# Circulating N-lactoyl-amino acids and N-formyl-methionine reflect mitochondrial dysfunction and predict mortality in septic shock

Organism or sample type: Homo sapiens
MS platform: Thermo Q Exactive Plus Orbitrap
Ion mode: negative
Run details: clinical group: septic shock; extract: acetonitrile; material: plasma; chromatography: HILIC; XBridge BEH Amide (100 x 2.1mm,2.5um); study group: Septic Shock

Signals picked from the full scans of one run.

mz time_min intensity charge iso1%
108.063 3.75 2.0e5 - -
147.066 3.75 2.0e5 - -
130.974 3.75 1.9e5 - -
103.045 3.75 1.8e5 - -
186.114 3.75 1.7e5 - -
208.062 3.75 1.5e5 - -
240.984 3.75 1.5e5 - -
152.002 3.75 1.5e5 - -
183.139 3.75 1.5e5 - -
99.045 3.75 1.4e5 - -
137.024 3.75 1.3e5 - -
143.035 3.75 1.2e5 - -
157.062 3.75 1.1e5 - -
156.067 3.75 1.1e5 - -
185.082 3.75 9.8e4 - -
156.030 3.75 9.0e4 - -
171.066 3.75 8.5e4 - -
469.162 3.75 8.2e4 - -
122.025 3.75 7.9e4 - -
187.061 3.75 7.6e4 - -
139.051 3.75 6.7e4 - -
201.113 3.75 6.6e4 - -
133.061 3.75 6.5e4 - -
159.103 3.75 5.7e4 - -
94.972 3.75 5.7e4 - -
597.236 3.75 5.2e4 - -
523.292 3.75 5.1e4 - -
141.031 3.75 5.0e4 - -
143.046 3.75 5.0e4 - -
127.077 3.75 4.5e4 - -
140.035 3.75 4.1e4 - -
84.029 3.75 4.1e4 - -
138.031 3.75 3.9e4 - -
255.233 3.77 8.5e5 1 17
129.056 3.77 6.2e5 - -
115.040 3.77 5.7e5 - -
144.030 3.77 5.5e5 - -
145.014 3.77 5.2e5 - -
74.025 3.77 4.8e5 - -
207.014 3.77 4.7e5 - -
103.043 3.77 4.1e5 - -
103.037 3.77 3.5e5 - -
249.061 3.77 3.1e5 - -
195.033 3.77 2.8e5 - -
180.034 3.77 2.5e5 - -
159.030 3.77 2.5e5 - -
111.045 3.77 2.1e5 - -
189.004 3.77 2.1e5 - -
85.030 3.77 2.0e5 - -
100.004 3.77 2.0e5 - -
284.991 3.77 1.8e5 - -
158.046 3.77 1.7e5 - -
251.129 3.77 1.6e5 - -
281.249 3.77 1.6e5 - -
210.033 3.77 1.6e5 - -
328.998 3.77 1.6e5 - -
92.975 3.77 1.4e5 - -
250.025 3.77 1.4e5 - -
206.018 3.77 1.4e5 - -
234.081 3.77 1.3e5 - -
112.040 3.77 1.2e5 - -
228.043 3.77 1.2e5 - -
114.056 3.77 1.1e5 - -
260.096 3.77 1.1e5 - -
91.051 3.77 1.1e5 - -
103.035 3.77 1.1e5 - -
157.051 3.77 9.6e4 - -
279.233 3.77 8.3e4 - -
288.010 3.77 8.0e4 - -
269.213 3.77 7.8e4 - -
172.098 3.77 7.4e4 - -
123.020 3.77 7.1e4 - -
137.036 3.77 7.0e4 - -
253.218 3.77 6.5e4 - -
256.118 3.77 6.2e4 - -
267.035 3.77 6.0e4 - -
125.900 3.77 6.0e4 - -
138.020 3.77 5.2e4 - -
155.046 3.77 5.0e4 - -
297.244 3.77 4.6e4 - -
120.038 3.77 3.6e4 - -
139.007 3.79 5.7e5 - -
557.061 3.79 5.0e5 1 23
305.105 3.79 4.9e5 - -
132.868 3.79 3.5e5 - -
283.265 3.79 2.1e5 1 20
134.865 3.79 2.0e5 - -
381.029 3.79 1.8e5 - -
243.160 3.79 1.4e5 - -
287.091 3.79 1.1e5 - -
329.923 3.79 1.0e5 - -
406.976 3.79 9.2e4 - -
289.189 3.79 8.9e4 - -
110.025 3.79 8.6e4 - -
143.131 3.79 8.0e4 - -
278.938 3.79 7.2e4 - -
227.202 3.79 6.7e4 - -
328.002 3.79 5.5e4 - -
88.012 3.79 5.3e4 - -
316.660 3.79 3.7e4 - -
333.023 3.81 7.8e5 1 14
233.084 3.81 5.2e5 1 11
330.919 3.81 4.5e5 - -
597.365 3.81 2.8e5 1 32
312.909 3.81 2.1e5 1 31
631.242 3.81 1.7e5 - -
236.103 3.81 1.7e5 - -
325.166 3.81 1.2e5 - -
323.134 3.81 8.0e4 - -
327.163 3.81 7.1e4 - -
136.052 3.81 6.4e4 - -
171.103 3.81 6.2e4 - -
187.121 3.81 6.2e4 - -
356.916 3.81 4.8e4 - -
224.028 3.83 5.8e5 - -
312.073 3.83 3.0e5 - -
623.345 3.83 2.4e5 1 40
332.026 3.83 1.7e5 - -
163.007 3.83 1.7e5 - -
242.044 3.83 1.6e5 - -
303.002 3.83 1.5e5 - -
157.027 3.83 1.5e5 - -
232.088 3.83 1.2e5 - -
235.069 3.83 1.2e5 - -
232.976 3.83 1.1e5 - -
248.064 3.83 9.9e4 - -
226.024 3.83 9.6e4 - -
375.023 3.83 8.3e4 - -
323.116 3.83 8.0e4 - -
244.041 3.83 6.0e4 - -
159.024 3.83 5.7e4 - -
160.868 3.83 5.4e4 - -
92.931 3.83 5.4e4 - -
208.935 3.85 8.4e5 - -
262.039 3.85 6.3e5 - -
210.932 3.85 3.3e5 - -
193.072 3.85 3.3e5 - -
759.289 3.85 3.2e5 - -
160.842 3.85 3.0e5 - -
181.072 3.85 2.0e5 - -
379.141 3.85 1.6e5 2 45
269.101 3.85 1.5e5 - -
236.078 3.85 1.4e5 - -
147.047 3.85 1.4e5 - -
144.103 3.85 1.2e5 - -
197.046 3.85 1.2e5 - -
473.276 3.85 1.2e5 - -
121.051 3.85 1.2e5 - -
462.287 3.85 1.1e5 - -
209.934 3.85 1.0e5 - -
335.162 3.85 8.5e4 - -
299.104 3.85 7.6e4 - -
158.871 3.85 7.6e4 - -
87.020 3.85 6.8e4 - -
311.912 3.85 5.9e4 - -
118.970 3.85 5.8e4 - -
280.938 3.85 4.7e4 - -
112.896 3.85 4.6e4 - -
160.936 3.87 5.4e5 - -
132.900 3.87 3.6e5 - -
336.073 3.87 3.1e5 - -
314.152 3.87 3.0e5 1 20
169.834 3.87 2.7e5 - -
345.165 3.87 2.4e5 - -
316.131 3.87 2.4e5 - -
757.273 3.87 1.7e5 1 48
332.077 3.87 1.6e5 - -
234.931 3.87 1.4e5 - -
159.939 3.87 1.3e5 - -
303.051 3.87 1.2e5 - -
297.125 3.87 1.0e5 - -
193.036 3.87 1.0e5 - -
399.196 3.87 9.9e4 - -
449.311 3.87 9.3e4 - -
303.135 3.87 9.3e4 - -
214.997 3.87 9.1e4 - -
369.085 3.87 8.9e4 - -
125.900 3.87 8.2e4 - -
138.890 3.87 6.6e4 - -
352.107 3.87 6.5e4 - -
220.887 3.87 6.2e4 - -
216.051 3.87 5.2e4 - -
113.036 3.87 5.1e4 - -
774.300 3.87 5.0e4 - -
236.928 3.87 4.9e4 - -
177.041 3.87 4.1e4 - -
135.895 3.89 8.8e5 1 6
315.042 3.89 7.8e5 - -
252.942 3.89 4.7e5 - -
220.971 3.89 4.5e5 - -
566.334 3.89 3.5e5 - -
255.114 3.89 3.2e5 - -
832.306 3.89 2.8e5 1 55
267.074 3.89 2.4e5 - -
246.992 3.89 2.4e5 - -
195.906 3.89 2.0e5 - -
343.995 3.89 2.0e5 - -
158.021 3.89 2.0e5 - -
238.913 3.89 1.9e5 - -
161.842 3.89 1.8e5 - -
